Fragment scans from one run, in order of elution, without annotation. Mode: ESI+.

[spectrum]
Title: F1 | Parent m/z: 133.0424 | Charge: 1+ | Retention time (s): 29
"m/z","相対強度 [%]"
"92.8948","5"
"87.9040","6"
"72.9349","14"
"67.0410","7"
"65.0116","43"
"64.0044","6"
"60.9851","100"
"55.9345","34"
"55.0280","14"
"53.0116","7"
"52.0160","28"
"51.9403","6"

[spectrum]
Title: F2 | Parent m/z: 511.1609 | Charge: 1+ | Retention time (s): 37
"m/z","相対強度 [%]"
"267.0284","100"
"236.0105","43"
"221.0843","47"
"217.0195","26"
"200.9880","50"
"199.8758","34"
"176.0578","48"
"171.9012","69"
"157.0317","48"
"147.0159","69"
"142.0412","39"
"140.0644","89"
"125.0663","40"
"94.0483","24"

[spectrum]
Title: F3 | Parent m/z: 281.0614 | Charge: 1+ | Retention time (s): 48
"m/z","相対強度 [%]"
"148.9279","48"
"137.0816","38"
"132.9906","51"
"113.0115","39"
"84.9859","47"
"82.9586","51"
"82.0513","54"
"78.0388","49"
"77.0386","100"
"70.9558","45"
"56.9412","47"
"55.0407","93"
"54.0319","57"
"51.0194","37"

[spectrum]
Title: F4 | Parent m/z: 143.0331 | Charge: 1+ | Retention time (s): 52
"m/z","相対強度 [%]"
"90.0303","13"
"89.0202","34"
"88.0016","10"
"75.0064","45"
"73.9966","17"
"67.0051","10"
"65.0266","18"
"64.0048","8"
"63.0083","31"
"62.0009","22"
"57.9750","8"
"52.9897","27"
"51.0118","100"
"50.0037","34"

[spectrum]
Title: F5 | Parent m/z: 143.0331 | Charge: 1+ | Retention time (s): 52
"m/z","相対強度 [%]"
"116.0319","26"
"115.0313","11"
"88.0072","4"
"73.9997","100"
"68.9873","4"
"65.0219","15"
"64.0166","15"
"64.0024","29"
"63.0091","96"
"59.9156","53"
"52.9902","20"
"52.0140","23"
"51.0126","94"
"50.0041","30"

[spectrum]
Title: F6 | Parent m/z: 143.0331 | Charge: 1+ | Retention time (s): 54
"m/z","相対強度 [%]"
"77.0213","61"
"67.0019","24"
"65.9926","19"
"65.0242","100"
"63.0107","18"
"62.0059","16"
"58.9825","3"
"52.9909","30"
"52.9303","7"
"51.0111","79"
"50.0027","85"

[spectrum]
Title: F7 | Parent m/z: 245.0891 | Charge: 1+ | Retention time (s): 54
"m/z","相対強度 [%]"
"158.0386","7"
"128.0211","9"
"118.0458","8"
"103.0351","23"
"92.0393","17"
"91.0347","87"
"77.0230","20"
"66.0277","7"
"65.0246","100"
"63.0086","9"
"55.9226","7"
"55.0422","9"
"53.0288","7"
"51.0117","7"

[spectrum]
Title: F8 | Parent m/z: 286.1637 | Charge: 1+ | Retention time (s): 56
"m/z","相対強度 [%]"
"101.0576","6"
"83.0522","6"
"82.0451","5"
"82.0241","5"
"81.0275","24"
"78.0183","6"
"77.0216","11"
"71.0348","9"
"70.0506","100"
"68.0349","5"
"56.9553","5"
"55.0425","10"
"55.0313","10"
"54.0228","27"

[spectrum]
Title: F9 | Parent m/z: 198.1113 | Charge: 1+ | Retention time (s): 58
"m/z","相対強度 [%]"
"127.0320","34"
"115.0299","31"
"94.0463","37"
"80.0345","99"
"79.0396","24"
"77.0245","54"
"70.0527","26"
"70.0164","27"
"66.0295","31"
"59.0369","26"
"54.0250","44"
"53.0304","52"
"52.0195","36"
"51.0139","100"

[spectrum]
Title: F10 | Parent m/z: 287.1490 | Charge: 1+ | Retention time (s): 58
"m/z","相対強度 [%]"
"169.0518","6"
"140.0265","13"
"123.0659","4"
"115.0357","6"
"103.0368","5"
"82.0390","16"
"81.0331","97"
"79.0431","7"
"77.0266","14"
"67.0295","6"
"65.0289","11"
"55.0345","37"
"54.0259","100"
"52.0101","7"

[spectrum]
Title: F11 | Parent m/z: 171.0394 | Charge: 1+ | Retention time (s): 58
"m/z","相対強度 [%]"
"99.0017","16"
"91.0459","11"
"90.0356","12"
"89.0287","15"
"77.0297","40"
"75.0151","23"
"74.0141","12"
"74.0033","12"
"65.0311","100"
"64.0266","12"
"63.0179","31"
"56.9362","13"
"51.0175","59"
"50.0097","17"

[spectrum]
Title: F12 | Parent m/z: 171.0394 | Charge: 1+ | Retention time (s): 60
"m/z","相対強度 [%]"
"116.0486","9"
"102.0345","11"
"89.0403","19"
"77.0402","11"
"75.0246","21"
"74.0199","4"
"66.0369","8"
"65.0415","100"
"64.0317","12"
"63.0268","12"
"61.0084","5"
"51.0241","52"

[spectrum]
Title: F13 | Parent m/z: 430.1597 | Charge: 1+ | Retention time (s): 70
"m/z","相対強度 [%]"
"138.0119","17"
"137.0069","100"
"136.0575","5"
"110.0194","7"
"109.0166","19"
"107.0021","10"
"84.0691","6"
"84.0344","8"
"81.0239","33"
"58.0586","31"
"57.0283","11"
"56.0428","12"
"55.0101","12"
"53.0344","7"

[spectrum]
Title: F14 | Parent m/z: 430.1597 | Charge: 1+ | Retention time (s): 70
"m/z","相対強度 [%]"
"192.0341","5"
"137.0035","100"
"136.0215","6"
"109.0128","20"
"106.9945","9"
"101.0587","5"
"81.0214","48"
"78.9754","5"
"74.0523","5"
"58.0569","21"
"57.0263","6"
"56.0414","12"
"55.0102","14"
"53.0310","6"

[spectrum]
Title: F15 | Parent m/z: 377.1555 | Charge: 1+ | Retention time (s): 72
"m/z","相対強度 [%]"
"217.0649","21"
"216.0597","100"
"202.0457","25"
"201.0383","70"
"200.0308","26"
"161.0613","21"
"149.0662","11"
"149.0266","26"
"148.0351","12"
"122.0208","12"
"120.0422","11"
"94.0271","13"
"81.0443","13"
"54.0268","12"

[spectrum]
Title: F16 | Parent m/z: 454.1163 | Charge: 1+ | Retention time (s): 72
"m/z","相対強度 [%]"
"296.0118","31"
"294.9733","48"
"267.9812","24"
"254.0061","26"
"240.9794","88"
"239.9935","100"
"238.9839","84"
"212.9848","33"
"206.0132","26"
"184.9952","51"
"178.9712","24"
"177.9868","27"
"176.9767","30"
"162.9769","24"

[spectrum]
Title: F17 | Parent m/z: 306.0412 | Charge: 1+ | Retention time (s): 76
"m/z","相対強度 [%]"
"160.9672","10"
"154.0264","15"
"128.0194","12"
"127.0235","15"
"115.0249","19"
"105.0068","19"
"101.0126","19"
"90.0169","8"
"89.0159","100"
"84.9508","9"
"78.0230","10"
"77.0187","96"
"70.9779","25"
"51.0097","11"

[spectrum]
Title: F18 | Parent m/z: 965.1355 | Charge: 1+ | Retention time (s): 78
"m/z","相対強度 [%]"
"538.0326","20"
"520.0150","15"
"484.1045","16"
"483.1012","39"
"426.0355","27"
"383.0302","46"
"382.0258","15"
"348.0813","29"
"347.0787","84"
"332.0537","21"
"331.0565","14"
"325.9697","100"
"304.0553","14"
"291.0214","20"

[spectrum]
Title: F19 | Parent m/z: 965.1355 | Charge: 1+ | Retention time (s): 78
"m/z","相対強度 [%]"
"538.0322","24"
"484.0998","17"
"483.0990","49"
"465.0827","19"
"426.0428","19"
"384.0309","18"
"383.0291","47"
"348.0801","40"
"347.0764","100"
"346.0660","22"
"332.0579","20"
"326.9709","18"
"325.9701","73"
"291.0223","33"

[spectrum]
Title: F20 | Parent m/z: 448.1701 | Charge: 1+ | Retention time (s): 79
"m/z","相対強度 [%]"
"194.0937","1"
"138.0352","6"
"137.0325","100"
"109.0358","10"
"107.0191","4"
"86.0657","2"
"81.0388","11"
"74.0652","18"
"71.0647","2"
"58.0695","3"
"57.0378","3"
"56.0533","9"
"55.0215","2"
"53.0423","3"

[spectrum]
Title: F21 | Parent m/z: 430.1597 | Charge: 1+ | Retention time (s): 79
"m/z","相対強度 [%]"
"137.0327","100"
"109.0345","20"
"107.0191","8"
"91.0612","4"
"86.0676","5"
"85.0822","3"
"84.0496","5"
"82.0419","3"
"81.0396","39"
"58.0692","27"
"57.0371","7"
"56.0535","18"
"55.0218","8"
"53.0415","6"

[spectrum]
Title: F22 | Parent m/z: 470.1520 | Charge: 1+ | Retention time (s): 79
"m/z","相対強度 [%]"
"296.0301","33"
"295.0255","22"
"293.0421","26"
"268.1220","25"
"247.0979","22"
"244.0201","22"
"235.0408","26"
"216.0548","42"
"158.9960","39"
"154.1087","44"
"150.0312","100"
"146.0875","29"
"133.0984","47"
"97.0791","94"

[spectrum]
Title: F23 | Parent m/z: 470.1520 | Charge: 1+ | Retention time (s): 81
"m/z","相対強度 [%]"
"296.9843","53"
"294.0297","30"
"198.1167","86"
"162.0514","86"
"158.9887","44"
"151.9655","35"
"134.0552","28"
"131.0656","71"
"122.0567","46"
"118.0633","37"
"83.0085","35"
"74.0523","28"
"58.0618","100"
"56.0107","56"

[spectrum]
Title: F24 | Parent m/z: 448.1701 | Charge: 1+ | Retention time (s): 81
"m/z","相対強度 [%]"
"194.0516","3"
"138.0041","5"
"137.0029","100"
"115.0690","1"
"109.0112","18"
"106.9947","5"
"98.0475","1"
"82.0207","1"
"81.0209","19"
"74.0483","15"
"58.0556","6"
"57.0252","3"
"56.0409","6"
"53.0299","2"

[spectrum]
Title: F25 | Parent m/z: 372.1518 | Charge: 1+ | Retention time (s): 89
"m/z","相対強度 [%]"
"295.0929","43"
"270.0964","40"
"196.0936","51"
"186.1075","39"
"186.0887","39"
"144.0767","38"
"143.0719","51"
"131.0603","38"
"130.0600","100"
"108.0765","66"
"91.0534","93"
"81.0466","78"
"77.0349","85"
"57.0674","46"

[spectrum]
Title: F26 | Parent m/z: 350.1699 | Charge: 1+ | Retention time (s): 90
"m/z","相対強度 [%]"
"137.0010","49"
"110.0078","15"
"109.0117","18"
"106.9927","14"
"91.0373","28"
"81.0189","67"
"72.0671","100"
"58.0564","23"
"57.0218","34"
"56.0384","64"
"56.0029","20"
"55.0438","35"
"55.0082","25"
"53.0296","72"

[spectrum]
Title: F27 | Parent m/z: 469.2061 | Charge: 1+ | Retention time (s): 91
"m/z","相対強度 [%]"
"243.0280","26"
"200.0344","11"
"199.0232","13"
"198.0182","100"
"186.0586","18"
"173.0468","17"
"172.0442","90"
"170.0287","9"
"159.0528","5"
"157.0347","5"
"146.0440","4"
"145.0417","15"
"130.0332","8"
"103.0294","4"

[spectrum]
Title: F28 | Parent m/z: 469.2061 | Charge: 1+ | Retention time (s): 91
"m/z","相対強度 [%]"
"244.0887","5"
"243.0862","40"
"200.0786","8"
"199.0658","10"
"198.0651","100"
"186.1035","9"
"184.0814","3"
"173.0873","3"
"172.0858","79"
"171.0788","4"
"170.0683","8"
"146.0791","5"
"145.0742","6"
"130.0633","5"

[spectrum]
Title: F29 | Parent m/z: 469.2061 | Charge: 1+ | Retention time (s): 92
"m/z","相対強度 [%]"
"244.0250","6"
"243.0248","26"
"200.0267","9"
"199.0204","11"
"198.0155","88"
"186.0558","14"
"173.0444","11"
"172.0414","100"
"170.0249","9"
"159.0482","3"
"157.0272","4"
"145.0370","7"
"130.0309","4"
"118.0314","6"

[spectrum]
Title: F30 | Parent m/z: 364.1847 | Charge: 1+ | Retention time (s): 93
"m/z","相対強度 [%]"
"136.9857","37"
"108.9990","18"
"106.9830","24"
"86.0720","52"
"84.0562","16"
"84.0216","17"
"81.0106","100"
"70.0527","10"
"69.0512","45"
"58.0486","16"
"57.0175","33"
"56.0334","41"
"55.0020","40"
"53.0239","50"

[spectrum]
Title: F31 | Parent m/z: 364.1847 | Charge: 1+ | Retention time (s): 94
"m/z","相対強度 [%]"
"136.9880","45"
"119.0160","8"
"108.9978","19"
"106.9843","11"
"86.0748","39"
"84.0190","11"
"81.0130","100"
"70.0440","8"
"69.0508","35"
"59.0299","11"
"58.0497","61"
"56.0342","36"
"55.0027","29"
"53.0246","50"

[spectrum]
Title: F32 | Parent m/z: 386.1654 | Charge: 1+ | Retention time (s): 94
"m/z","相対強度 [%]"
"188.0501","32"
"170.0101","29"
"157.9646","30"
"157.0274","29"
"141.0169","43"
"140.0210","28"
"132.9333","30"
"118.0302","35"
"105.0054","38"
"97.9758","53"
"91.0271","40"
"77.0168","34"
"70.0415","28"
"55.0388","100"

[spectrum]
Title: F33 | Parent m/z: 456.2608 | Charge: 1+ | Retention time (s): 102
"m/z","相対強度 [%]"
"338.1529","25"
"312.1419","27"
"311.1349","70"
"310.1296","94"
"309.1252","28"
"308.1137","25"
"297.1287","32"
"296.1263","77"
"295.1230","60"
"219.0895","26"
"205.0849","75"
"204.0790","100"
"192.0772","24"
"130.0638","56"

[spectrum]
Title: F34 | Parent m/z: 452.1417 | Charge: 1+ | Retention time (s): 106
"m/z","相対強度 [%]"
"310.1472","31"
"296.0491","49"
"270.0250","44"
"211.0807","30"
"161.0542","62"
"156.9936","34"
"154.0616","88"
"143.0717","19"
"136.0709","41"
"132.9962","33"
"120.0049","100"
"98.9702","78"
"79.0503","51"
"56.0469","14"

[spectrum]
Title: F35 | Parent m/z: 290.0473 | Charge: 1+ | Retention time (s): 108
"m/z","相対強度 [%]"
"154.0625","5"
"133.0072","7"
"127.0509","12"
"116.0455","5"
"115.0533","9"
"105.0339","41"
"103.0533","6"
"102.0470","5"
"101.0392","9"
"89.0375","30"
"84.9736","5"
"77.0382","100"
"75.0229","5"
"64.0132","6"

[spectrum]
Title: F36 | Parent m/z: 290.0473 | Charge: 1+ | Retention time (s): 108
"m/z","相対強度 [%]"
"216.0108","5"
"171.0247","6"
"154.0640","7"
"131.0497","5"
"128.0474","6"
"127.0533","11"
"105.0323","42"
"102.0436","7"
"101.0362","7"
"89.0378","31"
"84.9729","7"
"78.0419","10"
"77.0381","100"
"75.0230","13"

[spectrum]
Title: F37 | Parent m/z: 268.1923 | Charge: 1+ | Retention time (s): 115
"m/z","相対強度 [%]"
"183.0726","30"
"168.0598","100"
"167.0536","93"
"154.0494","20"
"128.0435","27"
"118.0506","83"
"117.0445","19"
"107.0464","55"
"106.0539","26"
"91.0422","38"
"80.0404","23"
"77.0294","54"
"65.0312","48"
"51.0171","40"

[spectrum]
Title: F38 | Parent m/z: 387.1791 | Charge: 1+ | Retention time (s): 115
"m/z","相対強度 [%]"
"192.0526","3"
"166.0411","2"
"119.0572","2"
"119.0348","2"
"106.0607","9"
"105.0576","100"
"103.0418","20"
"91.0441","10"
"80.0472","5"
"79.0449","54"
"78.0362","3"
"77.0293","47"
"69.0228","3"
"53.0323","2"

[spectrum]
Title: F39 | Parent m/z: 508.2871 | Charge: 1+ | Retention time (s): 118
"m/z","相対強度 [%]"
"136.0587","47"
"134.0443","58"
"120.0665","100"
"119.0356","14"
"116.0367","14"
"107.0360","29"
"106.0534","27"
"91.0429","43"
"79.0449","23"
"77.0291","15"
"72.0728","94"
"71.0404","11"
"57.0635","47"
"55.0471","24"

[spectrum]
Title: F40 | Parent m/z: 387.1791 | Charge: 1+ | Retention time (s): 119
"m/z","相対強度 [%]"
"106.0611","5"
"105.0583","100"
"104.0471","2"
"103.0424","15"
"93.0581","3"
"91.0435","11"
"81.0222","1"
"80.0483","4"
"79.0458","49"
"78.0339","4"
"77.0298","50"
"69.0254","3"
"65.0304","2"
"51.0174","4"

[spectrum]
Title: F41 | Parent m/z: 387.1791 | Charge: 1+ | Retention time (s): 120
"m/z","相対強度 [%]"
"119.0360","1"
"106.0595","7"
"105.0583","100"
"104.0479","2"
"103.0424","13"
"93.0587","2"
"91.0443","7"
"80.0486","2"
"79.0452","34"
"78.0319","3"
"77.0299","40"
"70.0300","1"
"53.0325","2"
"51.0166","2"

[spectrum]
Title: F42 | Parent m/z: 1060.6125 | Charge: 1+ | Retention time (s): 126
"m/z","相対強度 [%]"
"1042.7637","13"
"1034.8158","20"
"1033.8021","24"
"1032.7996","37"
"1018.7794","14"
"1017.8065","44"
"1017.7656","71"
"1016.7677","100"
"989.7964","16"
"989.7612","30"
"988.7557","39"
"931.7336","16"
"563.4337","12"
"86.1167","13"

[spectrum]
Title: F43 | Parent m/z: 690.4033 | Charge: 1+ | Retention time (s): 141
"m/z","相対強度 [%]"
"478.2654","58"
"460.2361","41"
"416.2077","37"
"405.2311","38"
"392.2168","59"
"391.2133","100"
"373.2030","58"
"345.2065","43"
"310.1368","73"
"241.0434","61"
"227.0948","68"
"211.0667","53"
"181.0890","52"
"128.0309","61"

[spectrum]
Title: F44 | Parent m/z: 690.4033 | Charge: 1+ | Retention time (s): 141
"m/z","相対強度 [%]"
"478.2485","56"
"461.2377","30"
"448.2523","51"
"392.2168","37"
"391.2193","85"
"373.2072","45"
"230.0878","32"
"228.0996","45"
"227.0979","55"
"211.0602","41"
"197.0591","33"
"128.0300","100"
"93.0656","38"
"72.0770","46"

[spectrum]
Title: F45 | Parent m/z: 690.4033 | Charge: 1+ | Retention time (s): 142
"m/z","相対強度 [%]"
"478.2406","74"
"460.2348","92"
"391.2058","57"
"373.2121","63"
"370.2021","56"
"365.1694","55"
"348.1905","77"
"328.1829","58"
"314.1239","62"
"227.0977","100"
"197.0979","54"
"194.0431","57"
"151.0810","82"
"57.0666","68"

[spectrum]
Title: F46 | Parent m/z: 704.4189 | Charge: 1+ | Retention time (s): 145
"m/z","相対強度 [%]"
"479.2481","41"
"478.2466","84"
"430.2217","33"
"416.2395","35"
"405.2313","45"
"392.2153","31"
"391.2115","43"
"241.1162","69"
"241.0402","100"
"223.0622","38"
"215.0600","38"
"211.0675","31"
"193.0530","34"
"128.0305","87"

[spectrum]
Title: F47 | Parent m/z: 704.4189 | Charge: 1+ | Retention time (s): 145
"m/z","相対強度 [%]"
"492.2637","36"
"478.2594","40"
"478.2403","51"
"474.2487","35"
"405.2338","43"
"392.2228","41"
"391.2161","96"
"387.2206","53"
"361.2107","35"
"310.1352","46"
"241.0394","39"
"211.0673","39"
"193.0541","41"
"128.0334","100"

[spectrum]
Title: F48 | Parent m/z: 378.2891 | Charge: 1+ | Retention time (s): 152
"m/z","相対強度 [%]"
"195.0923","15"
"185.1013","14"
"184.0978","50"
"183.0908","20"
"169.0772","11"
"168.0786","39"
"167.0727","100"
"166.0612","7"
"119.0623","10"
"108.0673","10"
"107.0596","33"
"93.0555","27"
"92.0484","7"
"55.0528","25"

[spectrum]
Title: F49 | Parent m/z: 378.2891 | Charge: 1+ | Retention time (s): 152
"m/z","相対強度 [%]"
"195.0897","18"
"185.1007","15"
"184.0991","72"
"183.0880","13"
"168.0776","61"
"167.0721","100"
"166.0604","11"
"119.0591","15"
"118.0515","9"
"108.0693","9"
"107.0604","44"
"93.0581","38"
"92.0483","22"
"55.0537","38"

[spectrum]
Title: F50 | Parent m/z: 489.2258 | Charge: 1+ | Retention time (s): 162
"m/z","相対強度 [%]"
"119.0471","6"
"106.0723","10"
"105.0696","100"
"103.0520","4"
"93.0668","2"
"92.0611","1"
"91.0531","9"
"81.0298","1"
"80.0548","2"
"79.0533","21"
"77.0382","12"
"69.0324","1"
"65.0383","2"
"55.0525","4"

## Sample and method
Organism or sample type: Antarctic bacteria
Instrument: Agilent QTOF
Study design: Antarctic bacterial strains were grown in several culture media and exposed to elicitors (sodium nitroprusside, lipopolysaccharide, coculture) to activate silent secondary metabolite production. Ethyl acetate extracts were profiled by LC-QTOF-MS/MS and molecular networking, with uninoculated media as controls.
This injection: treatment: lipopolysaccharide (LPS); medium: YES
Title: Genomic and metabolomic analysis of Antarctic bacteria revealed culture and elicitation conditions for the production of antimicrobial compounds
